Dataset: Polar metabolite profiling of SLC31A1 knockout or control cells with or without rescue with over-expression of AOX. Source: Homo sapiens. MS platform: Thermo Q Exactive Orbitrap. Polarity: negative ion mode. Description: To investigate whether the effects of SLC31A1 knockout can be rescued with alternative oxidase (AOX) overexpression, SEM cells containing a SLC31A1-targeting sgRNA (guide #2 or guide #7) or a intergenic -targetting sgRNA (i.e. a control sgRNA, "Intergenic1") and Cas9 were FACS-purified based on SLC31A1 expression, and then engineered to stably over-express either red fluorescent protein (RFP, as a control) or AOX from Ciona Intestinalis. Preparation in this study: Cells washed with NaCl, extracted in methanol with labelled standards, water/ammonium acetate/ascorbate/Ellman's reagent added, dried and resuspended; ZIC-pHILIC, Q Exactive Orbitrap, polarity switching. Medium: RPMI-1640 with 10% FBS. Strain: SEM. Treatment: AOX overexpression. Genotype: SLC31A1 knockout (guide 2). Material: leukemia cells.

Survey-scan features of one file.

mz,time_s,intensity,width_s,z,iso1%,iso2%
273.073,507,1.4e5,9,-,-,-
158.994,507,1.4e5,13,-,-,-
171.067,507,1.4e5,6,-,-,-
103.040,507,1.0e5,6,-,-,-
303.466,507,1.0e5,6,-,-,-
101.005,507,9.2e4,9,-,-,-
371.064,507,7.7e4,6,-,-,-
406.072,507,6.9e4,4,-,-,-
380.065,508,9.9e4,18,-,-,-
378.068,508,7.7e4,6,-,-,-
203.020,509,1.3e6,13,-,-,-
329.073,509,2.5e5,12,-,-,-
123.062,509,2.4e5,15,-,-,-
212.003,509,2.1e5,22,-,-,-
159.030,509,1.9e5,30,-,-,-
171.139,509,1.9e5,29,-,-,-
173.046,509,1.5e5,6,-,-,-
380.091,509,9.1e4,30,-,-,-
273.062,509,7.8e4,4,-,-,-
230.986,509,7.2e4,4,-,-,-
397.100,509,7.0e4,7,-,-,-
168.013,510,7.5e5,15,-,-,-
353.071,510,5.6e5,10,1,13,-
331.088,510,5.5e5,12,1,13,-
333.046,510,3.8e5,19,-,-,-
145.063,510,3.5e5,7,-,-,-
193.036,510,2.8e5,16,-,-,-
233.067,510,2.1e5,17,-,-,-
226.018,510,1.4e5,19,-,-,-
228.010,510,1.4e5,7,-,-,-
222.999,510,1.4e5,12,-,-,-
463.110,510,1.3e5,26,-,-,-
433.062,510,1.2e5,15,-,-,-
100.012,510,1.1e5,18,-,-,-
513.090,510,1.0e5,15,-,-,-
277.145,510,1.0e5,18,-,-,-
280.984,510,9.4e4,4,-,-,-
537.110,510,9.3e4,6,-,-,-
399.023,510,8.3e4,9,-,-,-
451.023,510,8.3e4,10,-,-,-
342.081,510,7.6e4,9,-,-,-
238.979,510,7.2e4,10,-,-,-
246.062,510,7.1e4,7,-,-,-
250.065,510,6.8e4,4,-,-,-
269.014,511,2.3e5,10,-,-,-
368.090,511,8.9e4,12,-,-,-
339.118,511,8.0e4,12,-,-,-
145.021,512,1.0e6,10,-,-,-
145.010,512,8.5e5,7,-,-,-
357.068,512,7.3e5,13,1,21,-
145.007,512,4.3e5,6,-,-,-
144.966,512,3.4e5,4,-,-,-
187.022,512,3.4e5,10,-,-,-
207.051,512,2.3e5,24,-,-,-
221.030,512,2.2e5,12,-,-,-
122.991,512,2.2e5,28,-,-,-
229.036,512,2.1e5,13,-,-,-
345.068,512,2.0e5,11,-,-,-
497.095,512,1.7e5,4,-,-,-
383.986,512,1.6e5,6,-,-,-
319.031,512,1.5e5,13,1,8,9
183.030,512,1.5e5,7,-,-,-
382.065,512,1.4e5,25,-,-,-
126.020,512,1.3e5,24,-,-,-
129.092,512,1.3e5,9,-,-,-
241.036,512,1.3e5,4,-,-,-
418.069,512,1.1e5,10,-,-,-
451.091,512,1.0e5,16,-,-,-
461.115,512,8.5e4,6,-,-,-
397.060,512,7.5e4,7,-,-,-
403.089,512,7.1e4,4,-,-,-
457.084,512,6.9e4,9,-,-,-
521.115,513,7.8e4,16,-,-,-
336.064,513,1.1e6,13,-,-,-
291.072,513,8.4e5,27,-,-,-
364.058,513,7.9e5,15,-,-,-
353.054,513,4.5e5,34,-,-,-
154.062,513,4.5e5,15,-,-,-
383.065,513,4.3e5,13,1,13,-
439.091,513,4.3e5,11,1,20,-
369.086,513,3.9e5,12,-,-,-
165.099,513,3.5e5,4,-,-,-
419.064,513,3.4e5,12,-,-,-
381.085,513,2.3e5,10,1,16,-
438.095,513,1.6e5,9,-,-,-
355.034,513,1.5e5,9,-,-,-
237.125,513,1.5e5,6,-,-,-
124.988,513,1.4e5,18,-,-,-
401.057,513,1.3e5,11,-,-,-
293.069,513,1.3e5,8,-,-,-
519.101,513,1.1e5,10,-,-,-
397.081,513,1.1e5,4,-,-,-
277.944,513,1.0e5,4,-,-,-
350.042,513,9.8e4,4,-,-,-
609.116,513,9.8e4,12,-,-,-
100.988,513,8.7e4,7,-,-,-
275.014,513,8.5e4,12,-,-,-
351.075,513,8.4e4,4,-,-,-
294.084,513,8.0e4,4,-,-,-
321.065,513,7.5e4,4,-,-,-
258.062,513,7.0e4,4,-,-,-
439.149,514,5.6e5,10,1,25,3
381.031,514,8.7e4,9,-,-,-
163.074,515,5.3e5,13,-,-,-
165.050,515,3.1e5,7,-,-,-
95.980,515,2.4e5,31,-,-,-
93.035,515,1.6e5,12,-,-,-
153.031,515,1.5e5,7,-,-,-
157.087,515,1.4e5,7,-,-,-
289.057,515,1.1e5,18,-,-,-
469.083,515,7.9e4,10,-,-,-
461.075,516,7.5e5,15,1,21,7
383.047,516,6.0e5,12,1,20,-
91.022,516,4.3e5,39,-,-,-
256.096,516,3.0e5,10,-,-,-
422.144,516,2.0e5,8,-,-,-
145.002,516,1.5e5,7,-,-,-
205.036,516,1.5e5,7,-,-,-
371.047,516,1.3e5,12,-,-,-
274.057,516,1.3e5,4,-,-,-
198.986,516,1.2e5,9,-,-,-
331.556,516,1.1e5,10,-,-,-
236.049,516,7.8e4,7,-,-,-
460.079,517,2.2e5,16,-,-,-
448.123,517,1.2e5,7,-,-,-
405.029,517,9.5e4,9,-,-,-
171.007,518,9.5e5,9,-,-,-
664.120,518,6.5e5,12,1,24,-
318.097,518,5.3e5,12,1,5,-
88.988,518,4.1e5,18,-,-,-
242.080,518,3.0e5,9,-,-,-
74.025,518,2.7e5,30,-,-,-
197.022,518,2.4e5,7,-,-,-
112.999,518,1.3e5,18,-,-,-
161.036,518,1.3e5,9,-,-,-
129.056,518,1.2e5,7,-,-,-
251.078,518,1.0e5,12,-,-,-
233.155,518,8.7e4,4,-,-,-
335.019,518,8.1e4,6,-,-,-
294.070,518,7.6e4,9,-,-,-
229.997,518,7.0e4,3,-,-,-
395.065,518,6.9e4,4,-,-,-
292.073,519,3.0e5,7,-,-,-
108.004,519,1.9e5,30,-,-,-
92.048,519,1.7e5,6,-,-,-
219.071,519,1.5e5,6,-,-,-
263.002,519,1.5e5,7,-,-,-
163.062,519,1.5e5,10,-,-,-
379.070,519,9.8e4,13,-,-,-
238.065,519,9.1e4,6,-,-,-
409.043,519,6.9e4,4,-,-,-
393.068,520,1.0e5,7,-,-,-
437.081,520,9.2e4,27,-,-,-
192.023,521,1.1e6,19,-,-,-
348.063,521,9.2e5,7,-,-,-
218.031,521,6.0e5,36,-,-,-
319.049,521,5.0e5,6,-,-,-
363.057,521,4.9e5,16,-,-,-
421.062,521,4.7e5,6,-,-,-
127.999,521,3.3e5,31,-,-,-
223.046,521,2.9e5,15,-,-,-
331.049,521,2.5e5,7,-,-,-
351.094,521,2.3e5,27,1,27,-
389.034,521,1.9e5,6,1,40,-
413.095,521,1.6e5,6,-,-,-
383.083,521,1.4e5,6,-,-,-
347.026,521,1.4e5,4,-,-,-
408.060,521,1.3e5,4,-,-,-
318.052,521,1.3e5,6,-,-,-
299.102,521,1.2e5,4,-,-,-
371.084,521,1.2e5,6,-,-,-
316.036,521,1.0e5,4,-,-,-
394.065,521,9.3e4,21,-,-,-
390.048,521,9.0e4,9,-,-,-
322.050,521,8.2e4,10,-,-,-
471.100,521,8.1e4,7,-,-,-
236.050,521,7.7e4,3,-,-,-
403.053,521,7.6e4,4,-,-,-
408.087,521,7.4e4,19,-,-,-
281.249,521,7.4e4,4,-,-,-
428.030,521,6.9e4,4,-,-,-
353.993,522,6.8e5,9,1,14,-
347.043,522,6.0e5,13,-,-,-
373.078,522,5.9e5,12,-,-,-
217.036,522,5.0e5,12,-,-,-
76.970,522,4.8e5,37,-,-,-
266.060,522,4.0e5,19,-,-,-
449.075,522,3.8e5,9,1,15,-
441.089,522,3.6e5,9,-,-,-
197.007,522,3.3e5,6,-,-,-
619.100,522,3.1e5,10,1,20,-
346.047,522,2.9e5,3,-,-,-
429.049,522,2.4e5,6,-,-,-
72.993,522,2.3e5,15,-,-,-
127.040,522,2.1e5,22,-,-,-
317.052,522,1.8e5,4,-,-,-
343.043,522,1.6e5,16,-,-,-
267.061,522,1.5e5,4,-,-,-
407.064,522,1.5e5,7,-,-,-
370.061,522,1.4e5,4,-,-,-
